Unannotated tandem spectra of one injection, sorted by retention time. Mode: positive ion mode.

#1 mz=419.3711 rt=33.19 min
m/z	rel. int.
296.2129	1000
117.1133	978
302.1882	891
313.3104	891
110.0993	804
277.2123	739
295.2108	696
267.1493	630
299.2472	630
383.2480	630
109.0477	565
341.2570	522
367.2860	456
119.0313	435

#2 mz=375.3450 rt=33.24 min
m/z	rel. int.
375.3494	1000
95.0762	506
344.3246	437
141.0827	333
122.1242	322
373.3164	253
373.1509	241
320.2029	207
369.6728	161
203.9369	103
334.0654	103
144.9717	57

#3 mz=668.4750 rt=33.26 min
m/z	rel. int.
447.2952	1000
389.2535	865
505.3333	852
117.0956	685
291.2123	665
621.4272	657
407.3023	457
563.3707	430
387.2352	365
349.2637	358
487.3221	308
302.2006	293
429.2833	293
331.2127	292

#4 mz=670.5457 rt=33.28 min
m/z	rel. int.
670.5435	1000
301.2717	179
447.2984	64
563.3783	53
389.2480	51
505.3301	49
407.3331	36
387.2253	36
390.2468	28
302.2758	27
621.4183	21
117.0843	20
291.2227	19
331.2089	19

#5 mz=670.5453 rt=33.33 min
m/z	rel. int.
670.5444	1000
301.2703	139
447.3564	42
407.3287	37
302.2798	35
389.2931	25
448.3743	23
319.2872	18
117.0961	17
505.3899	12
445.2803	12
662.4437	10
505.2961	10
279.1896	10

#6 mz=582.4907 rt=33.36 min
m/z	rel. int.
285.2712	1000
286.2691	338
327.1934	253
507.4200	215
130.1574	203
330.3109	190
567.5219	190
391.3379	181
574.4380	177
120.0866	169
347.2470	169
566.4495	169
467.2007	160
283.2639	156

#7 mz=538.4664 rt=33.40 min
m/z	rel. int.
329.3016	1000
327.2018	354
536.5980	311
521.4268	191
271.2750	163
387.4318	151
262.1620	143
272.2720	135
130.1522	128
298.3306	110
536.4015	107
283.2904	102
125.1277	99
285.2737	94

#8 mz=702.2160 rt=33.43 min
m/z	rel. int.
371.1015	1000
355.0666	457
445.1216	455
372.1012	380
429.0901	376
430.0906	210
299.0643	208
446.1253	208
373.0943	207
285.0110	184
700.5529	177
447.1103	166
356.0715	123
357.0666	121

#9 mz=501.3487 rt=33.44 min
m/z	rel. int.
501.3553	1000
499.3892	119
102.1260	56
498.5076	36
276.1603	27
95.0873	26
478.1179	25
337.1908	24
347.1773	22
358.3564	21
470.2859	21
279.2295	20
356.1582	20
282.2370	20

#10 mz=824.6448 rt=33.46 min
m/z	rel. int.
824.6347	1000
255.2253	676
256.2393	247
298.1578	206
403.2719	206
273.1855	186
546.8843	186
105.0635	178
258.2462	178
389.2449	170
483.3084	142
110.1021	138
387.2879	138
607.9291	138

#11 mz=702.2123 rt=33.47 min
m/z	rel. int.
371.1005	1000
445.1166	591
355.0706	527
429.0862	433
299.0605	414
372.1032	319
285.0096	278
446.1230	229
297.0799	182
700.5565	161
431.0812	154
373.1025	148
356.0662	144
281.0517	116

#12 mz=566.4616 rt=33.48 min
m/z	rel. int.
311.2930	1000
312.2935	245
564.6331	188
549.4380	64
313.3036	46
566.4568	28
551.4419	28
283.1734	27
430.0642	22

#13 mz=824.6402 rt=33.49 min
m/z	rel. int.
824.6485	1000
256.2309	612
695.4241	472
255.2307	341
431.7998	285
352.2762	224
475.3588	201
133.0915	192
384.3455	173
461.2701	164
416.2800	154
107.0923	145
256.7511	145
305.1904	140

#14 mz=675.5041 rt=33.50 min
m/z	rel. int.
675.4984	1000
673.5594	40
672.5459	30
673.4099	24
459.2757	22
409.2470	21
276.1402	21
117.0933	18
672.8369	18
465.3382	18
613.2704	18
261.1301	18
461.2568	18
281.1920	17

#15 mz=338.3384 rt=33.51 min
m/z	rel. int.
338.3358	1000
102.0879	72
256.2679	47
250.2975	46
131.0315	45
301.2672	40
329.2816	38
283.0737	36
307.2242	36
257.2803	34
305.2532	34
291.0787	27
257.0565	21
311.2321	20

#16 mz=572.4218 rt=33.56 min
m/z	rel. int.
570.4729	1000
371.2233	838
115.0738	657
569.4200	467
349.2694	429
117.0883	419
185.1540	410
529.2458	410
297.2058	400
313.1911	381
413.3497	371
522.2627	362
529.3421	362
430.4261	352

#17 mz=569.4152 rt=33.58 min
m/z	rel. int.
311.2905	1000
312.2951	884
371.2256	806
552.4478	694
551.4543	504
326.3036	472
115.0777	444
563.3603	431
331.2389	375
567.6381	329
465.3399	306
551.5537	306
131.9806	287
283.2603	278

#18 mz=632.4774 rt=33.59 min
m/z	rel. int.
632.4739	1000
629.5167	35
630.4141	27
368.9028	15
611.2869	15
617.4124	15
630.5987	14
359.3194	14
373.1076	14
315.7132	13
295.6759	13
384.1393	12
187.1214	12
342.1942	12

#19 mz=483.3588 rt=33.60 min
m/z	rel. int.
483.3617	1000
481.3620	165
283.1673	85
316.2806	48
101.0574	36
142.1638	36
464.3935	36
89.0594	35
273.2433	34
130.1507	33
333.0932	33
285.1756	32
132.1452	31
157.0369	31

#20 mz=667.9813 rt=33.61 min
m/z	rel. int.
389.2528	1000
447.2912	744
331.2115	695
505.3250	612
301.2693	599
621.4012	575
622.4169	530
563.3890	494
291.2204	492
311.2877	488
349.2521	441
523.3723	390
262.1895	387
407.3060	374

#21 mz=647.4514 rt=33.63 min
m/z	rel. int.
647.4493	1000
645.4664	156
644.5276	99
95.0780	86
423.3114	73
285.2885	60
464.3448	59
475.2960	55
276.7263	51
289.1870	51
438.2679	50
307.2631	49
274.1404	48
463.2963	48

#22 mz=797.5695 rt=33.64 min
m/z	rel. int.
317.2083	1000
314.7270	919
692.4760	528
323.1996	478
693.4357	478
266.1707	428
115.0371	410
311.7307	385
441.8689	379
600.4973	373
315.7277	366
317.7849	348
404.2488	329
679.5036	317

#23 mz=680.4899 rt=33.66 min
m/z	rel. int.
299.7281	1000
307.2605	920
579.3267	815
367.2345	807
328.7422	790
323.2010	758
276.2115	742
258.1717	677
109.0939	653
678.4608	637
516.3136	589
300.2319	557
664.4644	532
442.3282	500

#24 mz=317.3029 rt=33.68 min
m/z	rel. int.
91.0479	1000
130.1566	559
314.1325	495
121.0435	452
105.0259	419
258.1346	376
286.1079	312
315.1773	237
282.9182	140

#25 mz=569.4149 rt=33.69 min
m/z	rel. int.
371.2249	1000
551.4423	732
552.4623	404
553.4327	319
566.6488	306
439.1189	285
311.3003	281
117.0857	251
424.3199	238
487.3577	226
566.4517	213
372.2231	208
464.3475	208
327.2222	204

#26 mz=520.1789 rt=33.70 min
m/z	rel. int.
288.0814	1000
311.3009	983
518.3831	976
364.0739	894
403.0493	820
517.3837	762
441.2575	615
295.9333	565
343.0377	549
105.0012	451
517.2468	451
270.0819	410
171.9902	394
341.0587	385

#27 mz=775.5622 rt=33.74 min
m/z	rel. int.
270.7062	1000
314.7432	874
293.2560	867
295.2009	552
509.8275	476
676.4527	476
653.3588	455
321.7471	448
277.7041	434
465.3394	434
743.4692	420
317.3001	406
117.0917	357
392.7632	357

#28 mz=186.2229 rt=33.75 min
m/z	rel. int.
117.9822	1000
116.9655	775
130.1607	431
119.9631	303
118.9595	188
111.0242	183
128.1391	174
141.9949	165
114.9531	156
101.9594	133
126.9566	124
124.8789	64

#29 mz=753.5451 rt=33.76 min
m/z	rel. int.
270.7001	1000
317.2085	678
751.4988	586
314.7293	555
292.7137	533
604.3937	458
262.1939	423
540.4059	392
284.2014	375
563.3925	291
605.3958	278
570.4020	251
212.8499	247
722.4661	247

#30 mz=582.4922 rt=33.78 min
m/z	rel. int.
582.4921	1000
301.2690	855
359.3168	237
371.2353	108
315.2894	100
417.3735	87
293.2041	83
377.3181	72
109.0977	70
301.1509	67
386.3362	65
566.4601	64
143.9037	62
415.2590	59

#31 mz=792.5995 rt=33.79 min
m/z	rel. int.
130.1576	1000
792.5994	171
621.4108	105
131.1640	104
387.0805	80
115.0787	61
277.2427	58
293.2516	57
315.2879	57
604.5704	57
445.2462	54
458.8258	54
554.4086	54
395.3517	53

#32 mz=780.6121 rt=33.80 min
m/z	rel. int.
780.6104	1000
256.2412	102
255.2257	87
315.2308	66
505.3489	63
389.2675	55
329.7729	52
635.4720	50
576.4319	46
374.2774	44
541.4097	39
277.2771	38
439.3505	38
390.2376	36

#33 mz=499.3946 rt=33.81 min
m/z	rel. int.
499.3924	1000
497.3794	41
301.1205	15
109.0921	14
295.1847	12
158.0060	12
496.4917	12
320.2413	11
392.3325	11
268.0432	11
479.1409	11
316.2963	10
478.1254	10
339.2986	10

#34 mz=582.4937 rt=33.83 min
m/z	rel. int.
582.4924	1000
301.2731	540
359.3119	128
302.2787	105
360.3218	59
417.3447	39
303.2791	26
131.0987	24
299.3001	24
111.1146	23
117.0888	23
377.3269	21
257.2513	20
319.2947	17

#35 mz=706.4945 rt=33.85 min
m/z	rel. int.
663.4512	1000
664.4556	522
439.1999	497
495.2596	428
383.1358	343
607.3857	183
496.2648	171
440.2025	161
665.4565	97
327.0881	85
608.3929	71
551.3206	63
673.0838	57
497.2783	39

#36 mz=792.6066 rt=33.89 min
m/z	rel. int.
130.1572	1000
131.1588	180
792.6097	79
302.7285	42
495.2765	40
664.4461	37
665.6425	37
447.2914	36
101.0622	35
287.1101	32
441.1837	30
298.2306	29
494.1970	28
663.4139	27

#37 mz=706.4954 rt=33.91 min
m/z	rel. int.
663.4506	1000
664.4570	483
439.2003	369
495.2640	347
383.1390	229
607.3878	181
440.2036	127
496.2682	117
665.4568	99
327.0788	85
608.3906	63
384.1439	49
609.3889	33
307.1060	27

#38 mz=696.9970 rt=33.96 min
m/z	rel. int.
291.2196	1000
679.5415	896
309.2688	583
387.2445	506
117.0933	434
545.3608	414
312.2966	394
371.2418	374
349.2457	365
311.3011	341
447.2744	337
677.4733	313
116.0776	293
621.4354	293

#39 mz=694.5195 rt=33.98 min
m/z	rel. int.
117.0886	1000
663.4543	576
115.0716	550
291.2090	457
407.3038	432
505.3223	367
273.1795	353
561.3388	342
309.2740	334
445.3169	327
664.4448	309
679.4927	295
349.2433	288
262.1863	270

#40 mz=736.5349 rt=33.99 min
m/z	rel. int.
663.4518	1000
439.1977	569
734.5512	399
495.2677	390
664.4587	382
733.5360	350
736.5312	326
295.1986	255
117.0847	185
383.1371	180
496.2874	156
339.7200	139
647.4057	139
607.3878	137

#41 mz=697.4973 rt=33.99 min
m/z	rel. int.
505.3326	1000
273.1852	829
331.2196	807
389.2616	696
292.2245	685
291.2278	668
117.1049	641
430.2857	497
563.3655	464
621.3998	437
407.2953	425
439.2066	414
679.4717	414
661.4530	403

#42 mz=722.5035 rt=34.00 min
m/z	rel. int.
663.4536	1000
664.4505	548
685.4316	526
439.2014	434
495.2687	387
383.1388	280
607.3842	189
496.2648	169
440.2083	158
384.1432	99
665.4559	89
441.2015	59
608.3936	56
705.5449	37

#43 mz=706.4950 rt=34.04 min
m/z	rel. int.
663.4518	1000
664.4576	464
439.2024	415
495.2660	298
383.1371	256
607.3882	192
440.2045	133
496.2689	108
665.4534	108
608.3876	83
327.0753	71
384.1472	70
706.4854	36
551.3287	24

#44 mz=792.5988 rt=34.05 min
m/z	rel. int.
130.1570	1000
131.1620	139
101.0650	72
664.4538	37
663.4524	35
665.4719	29
132.1667	28
439.2080	28
306.0643	20

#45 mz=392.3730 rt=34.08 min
m/z	rel. int.
285.2693	1000
375.3371	901
343.3328	739
104.1048	487
97.0952	459
179.1196	450
359.2117	441
275.2174	406
149.0207	387
111.1133	333
298.2382	333
344.3079	333
303.2945	324
390.3097	315

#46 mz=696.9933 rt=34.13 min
m/z	rel. int.
291.2099	1000
117.0890	922
115.0720	678
447.2910	618
389.2493	608
621.4157	540
262.1965	532
563.3641	506
387.2378	501
505.3315	423
445.2841	338
299.7237	306
503.3165	296
331.2273	286

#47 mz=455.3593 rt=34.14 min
m/z	rel. int.
453.3421	1000
453.4817	374
107.0837	165
452.8736	115
423.2030	93
399.1344	87
371.1645	81
412.2548	81
372.2425	75
409.4065	65
372.8148	47
450.6546	47
370.9429	44
453.0566	44

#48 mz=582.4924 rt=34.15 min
m/z	rel. int.
582.4926	1000
329.3023	245
285.2780	120
330.3091	64
286.2791	39
301.2734	36
279.1813	30
435.3584	29
475.3951	22
117.0866	21
436.3654	15
371.2255	14
417.3592	12
97.0982	12

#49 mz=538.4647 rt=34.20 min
m/z	rel. int.
315.2851	1000
538.4709	825
536.6265	183
131.1088	164
316.2812	144
373.3239	130
282.2777	118
258.2449	74
257.2550	73
300.3069	68
276.1648	65
327.2003	62
130.1606	58
333.3057	57

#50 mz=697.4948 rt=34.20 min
m/z	rel. int.
389.2536	1000
563.3704	826
349.2498	683
371.2298	679
117.0863	672
407.2960	666
387.2310	599
603.3837	585
621.4259	554
505.3263	543
429.2831	540
447.2951	516
313.1931	505
309.2662	467

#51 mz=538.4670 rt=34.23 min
m/z	rel. int.
538.4647	1000
315.2864	884
316.2943	248
373.3323	101
131.1016	91
374.3288	86
257.2422	62
282.2737	59
333.2951	57
317.2943	51
521.4463	48
536.5904	31
258.2459	30
536.4974	29

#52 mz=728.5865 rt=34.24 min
m/z	rel. int.
728.5844	1000
685.4312	177
686.4382	127
301.2750	62
302.2862	23
687.4262	22
97.0949	21
407.3292	20
447.3586	19
725.5395	19
133.0829	18
117.0915	16
277.7240	15
726.5270	15

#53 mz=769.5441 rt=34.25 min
m/z	rel. int.
769.5360	1000
307.2563	829
761.0174	442
341.3441	304
102.1314	298
377.7986	298
133.0868	295
110.0546	280
755.5917	274
719.5800	245
309.2042	221
761.5482	203
635.3867	198
117.0815	186

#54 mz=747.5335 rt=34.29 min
m/z	rel. int.
747.5324	1000
745.5688	465
341.3405	433
739.5214	342
385.3735	334
742.0134	318
663.4543	307
397.2680	292
386.3569	286
298.1637	270
318.2126	249
353.2126	230
744.5942	225
133.0801	222

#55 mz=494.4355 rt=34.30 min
m/z	rel. int.
299.2964	1000
300.2960	865
130.0325	654
477.4120	615
117.0884	490
375.3108	490
309.8011	452
357.3099	413
390.4360	404
429.1438	394
125.1204	385
295.1994	385
270.3156	365
379.2715	365

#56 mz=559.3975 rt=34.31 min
m/z	rel. int.
559.3948	1000
557.4163	74
426.0623	72
408.0598	29
130.9556	24
272.9074	24
476.0983	24
303.2819	23
105.0566	23
478.1054	21
478.4678	21
295.9216	20
108.0472	18
540.4020	18

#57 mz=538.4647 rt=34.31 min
m/z	rel. int.
538.4658	1000
315.2896	837
285.2766	224
316.2932	141
131.1057	98
373.3293	92
329.3056	84
257.2472	69
536.6035	57
286.2860	54
431.3891	37
521.4332	34
282.2808	32
89.0569	30

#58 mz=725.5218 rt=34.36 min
m/z	rel. int.
685.4262	1000
341.3349	711
301.2726	450
385.3756	437
686.4349	342
717.5092	306
133.0808	287
716.9886	267
297.3098	254
590.8585	242
358.2706	231
663.4487	229
117.0867	219
377.2133	217

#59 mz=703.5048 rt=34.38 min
m/z	rel. int.
663.4626	1000
703.4986	837
439.1863	658
117.0882	421
341.3384	413
701.5189	332
309.1889	326
503.2956	255
607.3957	245
652.4214	242
385.3760	237
447.3093	224
700.9749	224
695.4539	216

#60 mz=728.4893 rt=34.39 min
m/z	rel. int.
726.5469	1000
726.0072	863
725.5523	801
685.4343	626
301.2715	485
711.5637	277
299.7288	261
686.4485	257
356.2981	241
133.0807	223
726.2130	223
447.3786	212
321.7472	206
719.4579	195

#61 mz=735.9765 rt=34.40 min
m/z	rel. int.
733.5383	1000
255.2268	221
324.2116	143
280.1870	109
287.1961	97
331.2260	93
343.7557	92
295.1963	85
397.2633	77
309.2234	74
679.4370	74
302.7850	71
317.2025	71
411.3663	67

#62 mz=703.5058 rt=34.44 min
m/z	rel. int.
703.5104	1000
341.3406	647
133.0868	486
694.9839	373
342.3342	303
701.4981	285
385.3653	279
274.1718	271
697.4573	269
696.4982	265
377.8053	253
663.4589	249
355.7985	232
397.2495	228

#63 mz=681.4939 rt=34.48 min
m/z	rel. int.
663.4470	1000
681.4976	697
301.2737	569
341.3338	525
133.0821	509
403.3417	493
353.2183	429
673.4677	380
336.2502	353
385.3673	353
327.1957	317
377.8042	315
672.9698	290
679.4558	281

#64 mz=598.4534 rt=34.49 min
m/z	rel. int.
329.3016	1000
596.5054	676
579.4791	615
291.2204	581
412.3004	507
429.2842	493
271.2561	487
348.3158	439
447.3305	439
109.1314	378
367.2686	378
249.1706	344
590.5874	311
482.3397	304

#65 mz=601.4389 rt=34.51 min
m/z	rel. int.
415.2401	1000
371.2310	620
115.0724	533
599.4865	526
585.3879	504
331.2245	445
505.3630	438
283.2719	423
97.0606	380
593.3639	380
429.2546	372
538.1983	358
561.3533	358
447.3077	343

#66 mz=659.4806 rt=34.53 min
m/z	rel. int.
639.6031	1000
638.6061	996
656.6112	876
653.4305	802
459.2760	780
385.3691	661
353.2109	643
265.1736	639
650.9738	555
640.6299	480
117.0885	440
341.3417	427
358.2697	427
657.5765	410

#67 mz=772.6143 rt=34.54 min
m/z	rel. int.
772.6105	1000
765.7797	113
457.3481	103
329.3008	49
117.0918	48
381.2813	46
469.3698	42
302.7149	41
475.3636	40
133.0759	39
719.7554	38
678.4394	38
756.5956	37
276.1206	36

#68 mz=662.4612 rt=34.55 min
m/z	rel. int.
133.0812	1000
276.1551	820
341.3404	800
662.4669	747
358.2626	706
385.3679	596
386.3701	588
421.2324	519
377.2211	506
297.3115	502
292.7185	465
499.3636	425
613.3326	420
130.0316	400

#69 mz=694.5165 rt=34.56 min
m/z	rel. int.
621.4131	1000
447.2890	928
389.2479	817
117.0873	751
563.3769	606
505.3404	583
407.2888	524
291.2111	457
302.2025	444
273.1804	404
679.4589	387
262.1921	371
328.7490	341
115.0742	339

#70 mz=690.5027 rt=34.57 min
m/z	rel. int.
273.1896	1000
688.4901	896
324.7130	785
324.2682	766
292.7239	701
563.3857	695
407.2928	656
295.2233	617
291.2209	591
545.3714	591
175.1314	584
296.2047	584
465.3435	565
105.0387	513

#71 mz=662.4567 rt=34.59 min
m/z	rel. int.
662.4626	1000
657.3641	915
133.0855	864
651.9412	648
385.3634	554
358.2711	530
653.4557	507
660.5033	474
291.2145	437
386.3789	427
377.2172	423
297.3184	408
336.2682	385
421.2371	376

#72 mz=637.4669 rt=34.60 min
m/z	rel. int.
341.3368	1000
494.3013	498
385.3705	412
353.2192	325
635.4604	309
309.1953	305
386.3711	296
377.1996	289
591.3493	273
307.1728	270
314.2673	267
371.2273	254
133.0892	241
411.3578	235

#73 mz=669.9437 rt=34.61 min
m/z	rel. int.
669.9460	1000
341.2483	855
133.0788	695
655.5101	611
331.2176	542
117.0914	519
273.1895	473
661.9182	450
385.3600	435
342.2849	420
302.7787	405
516.2787	397
258.1800	389
321.2542	389

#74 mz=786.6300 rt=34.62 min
m/z	rel. int.
786.6305	1000
287.2523	150
770.5917	99
481.3394	79
599.4178	69
519.2545	68
365.2415	67
286.3409	64
364.2422	61
565.4016	61
361.3504	60
769.6332	56
679.5184	55
764.9875	55

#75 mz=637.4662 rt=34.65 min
m/z	rel. int.
341.3434	1000
385.3692	807
628.9550	706
327.2026	676
623.5023	607
377.2158	578
637.4596	447
254.1466	440
276.1574	418
309.1784	407
133.0842	404
635.4041	385
579.4807	382
355.7913	360

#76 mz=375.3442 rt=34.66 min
m/z	rel. int.
373.1616	1000
110.0508	925
91.0538	900
316.1996	750
115.9618	725
316.3465	525
252.0707	450
372.2984	450
134.9150	400
366.3239	350
373.0326	200

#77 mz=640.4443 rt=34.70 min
m/z	rel. int.
623.4955	1000
341.3412	834
638.5217	834
301.2742	825
333.1900	739
283.1703	687
336.2542	540
608.3748	507
254.1442	498
371.1102	488
355.0743	460
117.0886	436
294.2031	431
285.0066	417

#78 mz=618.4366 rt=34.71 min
m/z	rel. int.
133.0831	1000
333.1879	956
385.3781	756
341.3404	722
483.2677	622
485.3234	589
342.3427	572
283.1737	556
609.9370	550
615.4398	528
331.2267	517
613.3511	478
507.2656	450
299.3125	445

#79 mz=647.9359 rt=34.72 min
m/z	rel. int.
645.4866	1000
609.4150	100
639.9050	81
307.2541	73
608.4122	59
271.2393	52
518.1063	50
347.1877	49
309.7090	48
397.2503	48
341.2633	46
355.0869	45
519.3949	45
528.3467	45

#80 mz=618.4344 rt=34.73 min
m/z	rel. int.
421.2429	1000
371.1551	859
333.1860	811
419.2291	683
353.2061	646
133.0855	585
341.3479	530
491.4330	506
616.4389	488
615.4396	463
485.3530	427
392.1814	415
483.2802	415
481.3202	408

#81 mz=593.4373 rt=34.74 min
m/z	rel. int.
385.3633	1000
310.3014	590
265.1609	539
341.3648	487
503.3142	414
590.4262	405
111.1140	384
559.3774	362
292.2365	341
133.0885	323
487.3230	302
485.2751	280
509.2537	276
463.2589	271

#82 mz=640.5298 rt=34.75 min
m/z	rel. int.
640.5326	1000
301.2689	357
359.3138	74
371.0969	51
638.4875	50
133.0816	46
623.5005	45
302.2704	44
309.1924	41
629.4556	39
421.2323	38
591.3355	36
613.3398	36
356.0730	36

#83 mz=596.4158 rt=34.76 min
m/z	rel. int.
327.2115	1000
341.3402	670
287.1866	597
569.3077	548
421.2383	529
377.2156	505
461.2602	447
385.3723	432
336.2397	403
314.2693	369
579.4745	359
482.3513	354
547.3289	301
286.1161	277

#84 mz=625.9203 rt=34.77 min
m/z	rel. int.
586.4271	1000
611.4618	665
485.3557	539
625.9229	363
96.0383	330
623.4847	297
342.4063	275
130.0395	264
324.2816	253
461.1728	247
319.2926	242
268.2127	236
219.9690	231
331.1961	231

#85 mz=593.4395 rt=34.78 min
m/z	rel. int.
341.3456	1000
111.1120	954
133.0767	730
385.3566	663
591.3599	646
569.3172	641
117.0854	637
441.2662	527
327.1924	435
309.3144	422
89.0515	409
309.1809	392
459.2928	363
571.3267	350

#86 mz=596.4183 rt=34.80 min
m/z	rel. int.
377.2121	1000
385.3642	924
297.3173	886
327.1972	772
569.3037	583
336.2585	576
419.2064	563
311.3058	544
310.2986	538
421.2397	525
133.0798	481
276.1568	462
387.2223	449
479.2419	418

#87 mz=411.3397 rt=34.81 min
m/z	rel. int.
411.3415	1000
371.1559	214
372.1590	52
91.0553	31
254.2100	31
312.0606	26
316.1700	21
380.3077	21
396.3730	17
409.2778	17
370.7514	15
277.3037	14
361.1166	13
371.8279	13

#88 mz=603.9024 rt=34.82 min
m/z	rel. int.
601.4518	1000
327.1863	289
586.4166	225
541.2686	221
530.3664	193
603.9025	193
315.1499	189
470.2461	189
592.9293	186
267.1481	182
397.2453	182
478.2736	179
287.1607	175
309.2060	157

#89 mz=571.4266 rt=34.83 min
m/z	rel. int.
371.2210	1000
341.3474	812
327.2023	676
372.2275	568
501.3361	557
117.0875	545
333.1766	534
133.0808	472
375.1828	415
265.7082	409
557.3907	398
513.4066	386
569.3255	381
569.4710	381

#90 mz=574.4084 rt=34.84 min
m/z	rel. int.
133.0888	1000
353.2141	719
569.3287	662
377.2142	655
333.1836	597
372.2491	568
254.1358	561
297.3250	547
459.2738	525
359.2118	446
311.1908	439
303.7500	417
380.2602	410
421.2465	396

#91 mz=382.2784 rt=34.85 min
m/z	rel. int.
382.2759	1000
126.0355	254
99.0196	64
127.0371	29
295.2279	27
117.0839	24
255.0156	23
102.1153	22
380.2472	16
314.0439	15
342.3423	15
380.1047	15
366.1443	14
89.1121	13

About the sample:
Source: Bacillus subtilis
Instrument: micrOTOF-Q II
Method: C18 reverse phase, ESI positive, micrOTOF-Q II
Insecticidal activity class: A
Medium: A1 liquid medium
Extract: ethyl acetate
Material: bacterial culture extract
Title: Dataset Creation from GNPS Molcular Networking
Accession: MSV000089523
